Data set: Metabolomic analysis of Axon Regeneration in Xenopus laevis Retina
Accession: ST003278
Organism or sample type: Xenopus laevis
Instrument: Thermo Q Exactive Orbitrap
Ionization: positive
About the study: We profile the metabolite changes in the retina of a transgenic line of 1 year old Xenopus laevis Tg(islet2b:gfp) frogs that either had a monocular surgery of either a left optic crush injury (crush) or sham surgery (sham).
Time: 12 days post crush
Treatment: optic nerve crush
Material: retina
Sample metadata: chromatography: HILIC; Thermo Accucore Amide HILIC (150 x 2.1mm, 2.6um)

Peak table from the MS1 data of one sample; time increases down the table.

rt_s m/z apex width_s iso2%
855 326.2530 7.1e5 4 -
855 300.3255 7.0e5 4 -
855 141.1384 6.8e5 4 -
855 119.1180 6.8e5 12 -
855 557.1783 6.7e5 4 -
855 300.2010 6.5e5 4 -
855 167.1540 6.4e5 4 -
855 153.1384 6.3e5 4 -
855 371.0915 6.3e5 4 -
855 328.2323 6.1e5 4 -
855 313.1978 5.8e5 4 -
855 215.1251 5.8e5 4 -
855 387.0863 5.8e5 4 -
855 602.2362 5.8e5 4 -
855 127.1230 5.8e5 4 -
855 116.1071 5.7e5 4 -
855 250.2008 5.5e5 4 -
855 256.1749 5.5e5 4 -
855 205.1907 5.3e5 4 -
855 305.1564 5.3e5 4 -
855 212.1489 5.2e5 4 -
855 150.1275 5.1e5 5 -
855 391.1926 5.1e5 4 -
855 495.0898 4.8e5 10 -
855 337.1457 4.7e5 4 -
855 160.1330 4.6e5 4 -
855 278.2320 4.6e5 5 -
855 322.1349 4.5e5 9 -
855 114.1108 4.4e5 4 -
855 277.0772 4.1e5 4 -
855 346.3098 4.0e5 4 -
855 261.1304 3.9e5 4 -
855 350.3257 3.9e5 5 -
855 460.2753 3.9e5 4 -
855 97.0764 3.7e5 4 -
855 157.1697 3.5e5 4 -
855 597.3388 3.5e5 4 -
855 173.0782 3.4e5 6 -
855 364.3412 3.4e5 5 -
855 403.1926 3.4e5 4 -
855 222.1696 3.3e5 4 -
855 195.1225 3.2e5 4 -
855 405.0525 3.2e5 4 -
855 118.0864 3.2e5 13 -
855 630.2675 3.1e5 9 -
855 365.1565 3.1e5 4 -
855 136.1119 3.0e5 5 -
855 479.0947 3.0e5 5 -
855 380.2131 2.9e5 10 -
855 115.1231 2.9e5 9 -
855 493.3126 2.9e5 4 -
855 511.0847 2.9e5 10 -
855 155.1540 2.7e5 4 -
855 444.3310 2.6e5 4 -
855 342.1013 2.6e5 10 -
855 453.2087 2.5e5 4 -
855 553.3125 2.4e5 5 -
855 408.2443 2.3e5 4 -
855 336.3100 2.3e5 5 -
855 516.3886 2.2e5 4 -
855 158.1537 2.1e5 5 -
855 382.1920 2.0e5 6 -
855 202.1798 2.0e5 4 -
855 291.2158 2.0e5 6 -
855 392.2129 1.9e5 4 -
855 322.2946 1.9e5 6 -
855 144.1381 1.9e5 4 -
855 112.0952 1.8e5 4 -
855 380.1765 1.8e5 6 -
855 197.2091 1.7e5 10 -
855 428.3363 1.7e5 4 -
855 368.4242 1.6e5 5 -
855 295.0877 1.6e5 6 -
855 224.1852 1.6e5 9 -
855 669.4171 1.6e5 5 -
855 368.1766 1.6e5 6 -
855 178.1224 1.5e5 5 -
855 238.2009 1.5e5 12 -
855 378.1975 1.4e5 10 -
855 425.2866 1.4e5 13 -
855 210.1697 1.3e5 12 -
855 448.3622 1.3e5 5 -
855 108.0810 1.3e5 6 -
855 226.1645 1.3e5 5 -
855 266.1955 1.3e5 4 -
855 408.3672 1.2e5 5 -
855 378.3570 1.2e5 5 -
855 233.1744 1.2e5 13 -
855 264.1953 1.2e5 8 -
855 587.1152 1.1e5 7 -
855 475.2944 1.1e5 9 -
855 705.1337 1.1e5 10 -
855 403.0812 1.1e5 7 -
855 666.4676 1.1e5 12 -
855 310.2218 1.0e5 6 -
855 355.1143 1.0e5 7 -
855 797.5435 1.0e5 4 -
855 570.4566 9.9e4 10 -
855 286.3099 9.8e4 8 -
855 578.4160 9.5e4 14 -
855 424.3622 9.4e4 6 -
855 196.1541 9.4e4 10 -
855 473.3659 9.0e4 14 -
855 421.0474 8.7e4 12 -
855 482.4041 8.5e4 5 -
855 129.1022 8.3e4 8 -
855 658.5082 8.2e4 3 -
855 368.2635 8.1e4 5 -
855 452.3209 7.9e4 17 -
855 564.3952 7.9e4 6 -
855 97.0400 7.7e4 8 -
855 496.4196 7.6e4 6 -
855 431.2240 7.5e4 14 -
855 114.1045 7.2e4 6 -
855 548.4003 7.2e4 8 -
856 290.1663 2.0e5 10 -
859 273.1667 1.0e6 6 -
859 83.0609 1.0e6 6 -
859 132.1019 8.0e5 6 -
859 298.3099 6.5e5 6 -
859 203.1752 6.4e5 6 -
859 304.2993 6.2e5 6 -
859 336.2738 6.2e5 6 -
859 193.1334 6.1e5 4 -
859 251.1849 5.7e5 4 -
859 268.2113 5.4e5 6 -
859 350.1662 5.1e5 4 -
859 141.1384 4.7e5 6 -
859 282.3150 4.7e5 6 -
859 118.1227 4.3e5 6 -
859 354.2843 4.1e5 6 -
859 256.2994 4.1e5 6 -
859 114.1108 3.9e5 6 -
859 328.2324 3.5e5 4 -
859 387.0864 3.5e5 6 -
859 250.2009 3.3e5 4 -
859 337.1457 3.2e5 6 -
859 217.1044 3.1e5 7 -
859 322.1350 3.0e5 4 -
859 155.1443 2.9e5 7 -
859 403.1926 2.9e5 6 -
859 300.3255 2.8e5 6 -
859 277.0773 2.7e5 4 -
859 127.1230 2.5e5 6 -
859 278.2321 2.5e5 4 -
859 630.2674 2.4e5 6 -
859 183.1621 2.3e5 4 -
859 350.3258 2.3e5 6 -
859 278.0667 2.2e5 7 -
859 222.1697 2.1e5 4 -
859 195.1225 2.1e5 6 -
859 261.1304 2.0e5 6 -
859 215.1251 2.0e5 6 -
859 380.2130 1.9e5 7 -
859 364.3414 1.9e5 4 -
859 205.1908 1.7e5 6 -
859 346.3098 1.7e5 6 -
859 254.1958 1.5e5 4 -
859 294.2271 1.4e5 4 -
859 511.0846 1.4e5 6 -
859 405.0525 1.3e5 6 -
859 174.1850 1.3e5 4 -
859 155.1540 1.2e5 6 -
859 336.3101 1.2e5 6 -
859 448.3626 1.1e5 6 -
859 409.1826 1.1e5 6 -
859 342.1011 1.0e5 6 -
859 309.2458 9.8e4 6 -
859 378.3571 9.6e4 5 -
859 408.3676 9.1e4 4 -
859 131.1623 8.6e4 4 -
859 90.0918 8.4e4 7 -
862 160.1330 1.8e5 8 -
869 203.1751 1.0e6 4 -
869 277.1135 7.6e5 4 -
869 240.1801 7.4e5 4 -
869 298.3098 7.2e5 4 -
869 304.2992 7.0e5 4 -
869 389.1768 6.5e5 6 -
869 130.1589 6.4e5 6 -
869 282.3149 5.8e5 4 -
869 155.1443 5.2e5 4 -
869 336.2736 5.1e5 4 -
869 391.1925 5.0e5 4 -
869 79.9902 5.0e5 6 -
869 256.2993 5.0e5 4 -
869 118.1227 4.9e5 4 -
869 251.1848 4.1e5 4 -
869 217.1043 4.1e5 4 -
869 350.1661 4.0e5 4 -
869 268.2112 4.0e5 6 -
869 557.1782 3.9e5 7 -
869 602.2361 3.7e5 4 -
869 193.1332 3.3e5 6 -
869 116.1071 3.3e5 4 -
869 300.3254 3.2e5 4 -
869 215.1251 3.2e5 4 -
869 167.1540 3.1e5 6 -
869 337.1457 3.0e5 4 -
869 371.0914 3.0e5 6 -
869 183.1620 2.8e5 4 -
869 100.1124 2.7e5 4 -
869 97.0764 2.7e5 4 -
869 328.2322 2.7e5 4 -
869 205.1907 2.7e5 4 -
869 342.3360 2.6e5 4 -
869 387.0863 2.5e5 4 -
869 313.1978 2.5e5 7 -
869 160.1330 2.4e5 4 -
869 119.1180 2.3e5 4 -
869 403.1925 2.3e5 6 -
869 127.1229 2.2e5 4 -
869 212.1489 2.2e5 4 -
869 150.1275 2.1e5 4 -
869 250.2008 2.1e5 4 -
869 630.2674 2.0e5 4 -
869 296.2942 1.9e5 4 -
869 495.0895 1.9e5 4 -
869 222.1696 1.8e5 4 -
869 346.3097 1.7e5 4 -
869 405.0524 1.7e5 4 37
869 118.0863 1.7e5 4 -
869 417.2080 1.6e5 7 -
869 322.1348 1.6e5 4 -
869 597.3386 1.6e5 7 -
869 408.2442 1.6e5 4 -
869 277.0771 1.5e5 4 -
869 81.0452 1.5e5 4 -
869 278.2320 1.5e5 4 -
869 173.0782 1.4e5 4 -
869 195.1225 1.4e5 4 -
869 375.1613 1.4e5 4 -
869 380.2129 1.3e5 6 -
869 641.3648 1.3e5 6 -
869 155.1540 1.3e5 6 -
869 255.1562 1.3e5 5 -
869 342.1011 1.3e5 4 -
869 95.0607 1.3e5 7 -
869 516.3884 1.2e5 6 -
869 136.1119 1.2e5 4 -
869 361.3649 1.2e5 4 -
869 685.3909 1.2e5 6 -
869 217.0773 1.2e5 5 -
869 290.1662 1.2e5 7 -
869 282.2270 1.2e5 4 -
869 479.0946 1.2e5 4 -
869 553.3125 1.2e5 6 -
869 511.0844 1.2e5 4 -
869 312.2890 1.2e5 4 -
869 453.2086 1.1e5 7 -
869 428.3363 1.1e5 5 -
869 365.1565 1.1e5 6 -
869 226.9511 1.1e5 4 -
869 144.1381 1.1e5 4 -
869 202.1797 1.0e5 6 -
869 126.1107 1.0e5 4 -
869 294.2269 1.0e5 4 -
869 169.1599 9.8e4 4 -
869 348.3254 9.6e4 4 -
869 378.3570 9.6e4 4 -
869 409.1825 9.6e4 7 -
869 101.1076 9.2e4 6 -
869 378.1972 9.0e4 7 -
869 318.2916 9.0e4 4 -
869 193.1810 9.0e4 4 -
869 174.1849 9.0e4 6 -
869 185.1590 8.7e4 5 -
869 174.1486 8.7e4 5 -
869 103.1314 8.7e4 4 -
869 188.1642 8.6e4 4 -
869 321.1304 8.6e4 5 -
869 604.4405 8.5e4 5 -
869 314.3046 8.2e4 5 -
869 729.4174 8.1e4 6 -
869 295.0876 7.8e4 4 -
869 178.1223 7.8e4 4 -
869 338.1660 7.5e4 4 -
869 340.3204 7.4e4 5 -
869 392.2127 7.4e4 6 -
869 254.1956 7.4e4 6 -
869 108.0810 7.3e4 4 -
877 95.0608 5.9e5 4 -
877 597.3393 5.6e5 4 -
877 553.3132 5.4e5 3 -
877 100.1125 5.3e5 4 -
877 641.3655 5.1e5 4 -
877 103.0951 4.7e5 4 -
877 409.1829 4.6e5 4 -
877 685.3918 3.7e5 4 -
877 87.0922 3.7e5 4 -
877 123.0792 2.9e5 4 -
877 89.1160 2.5e5 4 -
877 81.0453 2.3e5 4 -
877 101.1078 2.3e5 4 -
877 729.4177 2.1e5 4 -
877 121.0164 2.1e5 6 -
877 302.2839 2.0e5 3 -
877 94.0656 1.6e5 4 -
877 340.3206 1.5e5 4 -
877 108.0578 1.3e5 5 -
877 75.0941 1.3e5 4 -
877 541.2616 1.3e5 7 -
877 81.9884 1.2e5 5 -
877 90.0918 1.2e5 4 -
877 106.0654 1.1e5 6 -
877 611.3547 1.1e5 4 -
877 355.1148 9.2e4 4 -
878 664.4622 1.0e6 4 9
878 557.1788 1.0e6 4 9
878 391.1928 1.0e6 4 -
878 150.1277 1.0e6 3 -
878 326.2533 9.9e5 4 -
878 116.1072 9.6e5 3 -
878 114.1279 8.9e5 4 -
878 354.2845 8.6e5 4 -
878 432.2799 8.6e5 4 -
878 328.2325 8.6e5 4 -
878 119.1181 8.6e5 3 -
878 256.1751 8.5e5 4 -
878 195.1226 7.8e5 4 -
878 173.0784 7.7e5 4 -
878 488.3575 7.6e5 4 -
878 708.4886 7.6e5 4 -
878 250.2010 7.5e5 4 -
878 212.1491 7.3e5 3 -
878 493.3129 7.3e5 3 -
878 387.0867 7.0e5 3 19
878 271.1512 6.9e5 3 -
878 296.2944 6.6e5 3 -
878 476.3060 6.6e5 4 -
878 255.1564 6.5e5 3 -
878 365.1568 6.5e5 3 -
878 97.0765 6.4e5 5 -
878 277.0774 6.4e5 4 -
878 537.3391 6.3e5 3 -
878 437.2352 6.3e5 4 -
878 581.3654 6.2e5 3 -
878 346.3100 5.9e5 3 -
878 118.0865 5.9e5 3 -
878 155.1541 5.6e5 3 -
878 372.2587 5.5e5 4 -
878 226.9512 5.4e5 3 -
878 474.2914 5.4e5 4 -
878 222.1698 5.3e5 4 -
878 403.1929 5.2e5 4 -
878 342.3363 5.2e5 3 -
878 136.1121 5.1e5 3 -
878 157.1699 5.1e5 4 -
878 460.2757 4.9e5 4 -
878 405.0528 4.8e5 3 36
878 625.3915 4.7e5 3 -
878 322.1350 4.7e5 3 -
878 321.1306 4.7e5 3 -
878 602.2366 4.7e5 4 -
878 380.2132 4.7e5 4 -
878 301.0749 4.6e5 3 -
878 233.0783 4.5e5 3 -
878 375.1616 4.3e5 4 -
878 449.2869 4.2e5 3 -
878 350.3261 4.2e5 4 -
878 342.1015 4.1e5 3 -
878 472.3627 4.0e5 4 -
878 312.2893 3.9e5 3 -
878 202.1800 3.9e5 3 -
878 129.1387 3.8e5 3 -
878 495.0900 3.8e5 3 -
878 188.1644 3.8e5 3 -
878 516.3890 3.7e5 4 -
878 318.2788 3.6e5 3 -
878 245.1357 3.6e5 3 -
878 270.2788 3.6e5 3 -
878 205.1909 3.6e5 3 -
878 294.2272 3.6e5 4 -
878 174.1488 3.6e5 3 -
878 481.2613 3.6e5 4 -
878 318.2918 3.5e5 3 -
878 289.1408 3.5e5 3 -
878 453.2091 3.4e5 3 -
878 254.1959 3.4e5 4 -
878 408.2446 3.4e5 4 -
878 329.1930 3.4e5 3 -
878 158.1539 3.4e5 3 -
878 479.0952 3.4e5 3 -
878 259.1514 3.4e5 3 -
878 341.2658 3.4e5 3 -
878 174.1851 3.3e5 3 -
878 669.4175 3.2e5 4 -
878 122.0966 3.2e5 3 -
878 193.1812 3.2e5 3 -
878 183.1622 3.2e5 4 -
878 144.1382 3.1e5 3 -
878 511.0849 3.1e5 3 -
878 630.2679 3.1e5 4 -
878 290.1665 3.1e5 3 -
878 141.1021 3.1e5 3 -
878 330.3151 3.1e5 3 -
878 348.3256 3.1e5 3 -
878 378.1976 3.0e5 4 -
878 752.5149 3.0e5 4 -
878 389.2504 3.0e5 3 -
